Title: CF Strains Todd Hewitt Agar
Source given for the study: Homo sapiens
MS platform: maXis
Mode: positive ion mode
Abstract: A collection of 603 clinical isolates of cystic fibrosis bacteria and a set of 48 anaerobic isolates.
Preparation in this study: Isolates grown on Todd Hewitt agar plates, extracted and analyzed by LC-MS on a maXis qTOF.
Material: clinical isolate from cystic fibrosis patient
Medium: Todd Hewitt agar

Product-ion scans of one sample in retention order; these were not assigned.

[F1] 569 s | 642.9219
640.903(1.00)
640.408(0.98)
642.931(0.54)
641.409(0.52)
232.128(0.30)
599.367(0.22)
188.105(0.19)
301.176(0.18)
144.076(0.18)
133.085(0.17)
422.249(0.17)
377.216(0.17)
166.086(0.16)
380.272(0.16)

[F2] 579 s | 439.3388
439.339(1.00)
313.277(0.05)
109.100(0.05)
437.191(0.05)
313.305(0.04)
419.354(0.04)
333.824(0.04)
84.082(0.04)
163.856(0.04)
199.150(0.04)
121.100(0.04)
166.965(0.04)
351.814(0.04)
91.058(0.04)

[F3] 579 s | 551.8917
144.074(1.00)
166.087(0.74)
221.141(0.61)
188.101(0.56)
177.111(0.54)
205.107(0.48)
133.084(0.44)
102.071(0.38)
238.105(0.37)
210.113(0.35)
266.191(0.33)
95.083(0.31)
220.129(0.30)
505.684(0.30)

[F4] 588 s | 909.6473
909.647(1.00)
905.669(0.09)
157.124(0.09)
322.820(0.08)
276.158(0.08)
342.793(0.08)
797.830(0.08)
845.531(0.08)
117.093(0.07)
163.030(0.07)
495.737(0.07)
444.285(0.07)
519.473(0.07)
693.067(0.07)

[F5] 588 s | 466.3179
466.323(1.00)
393.661(0.54)
133.086(0.53)
283.172(0.51)
411.042(0.51)
367.313(0.48)
142.176(0.45)
333.236(0.45)
410.917(0.45)
380.276(0.44)
322.363(0.43)
464.381(0.42)
167.142(0.42)
212.205(0.41)

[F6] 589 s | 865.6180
865.619(1.00)
494.432(0.10)
226.946(0.09)
221.135(0.08)
139.085(0.08)
808.732(0.07)
253.188(0.07)
863.218(0.07)
175.099(0.07)
542.069(0.06)
271.333(0.06)
393.315(0.06)
394.289(0.06)
635.597(0.06)

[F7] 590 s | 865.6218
865.622(1.00)
146.106(0.14)
271.261(0.14)
862.686(0.13)
653.451(0.13)
87.053(0.13)
268.876(0.12)
263.202(0.12)
495.445(0.12)
133.091(0.11)
164.012(0.11)
471.843(0.11)
299.247(0.11)
363.255(0.10)

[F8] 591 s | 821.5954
821.597(1.00)
133.084(0.10)
177.113(0.08)
385.172(0.08)
147.912(0.08)
117.089(0.08)
682.468(0.08)
89.056(0.07)
164.006(0.07)
197.121(0.07)
330.220(0.07)
523.475(0.07)
656.418(0.07)
120.962(0.07)

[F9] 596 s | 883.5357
883.534(1.00)
191.898(0.19)
313.275(0.15)
539.466(0.12)
495.397(0.11)
133.107(0.11)
314.275(0.11)
285.808(0.10)
748.476(0.10)
539.474(0.10)
766.812(0.10)
113.054(0.09)
356.077(0.09)
490.652(0.09)

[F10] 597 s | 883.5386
883.539(1.00)
313.269(0.17)
627.302(0.16)
290.140(0.13)
333.200(0.12)
87.044(0.11)
539.481(0.11)
284.241(0.10)
328.074(0.10)
279.133(0.10)
817.645(0.09)
673.458(0.09)
714.494(0.09)
207.188(0.09)

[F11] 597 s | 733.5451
733.545(1.00)
248.231(0.24)
325.289(0.24)
184.073(0.20)
339.288(0.20)
645.348(0.18)
285.251(0.17)
127.112(0.17)
493.428(0.16)
340.300(0.16)
193.081(0.16)
215.164(0.16)
273.187(0.16)
380.343(0.16)

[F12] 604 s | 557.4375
557.438(1.00)
457.291(0.17)
226.960(0.13)
82.946(0.13)
284.827(0.13)
87.044(0.12)
111.057(0.12)
204.058(0.12)
250.117(0.12)
540.252(0.10)
375.257(0.10)
123.077(0.10)
190.052(0.10)
515.324(0.10)
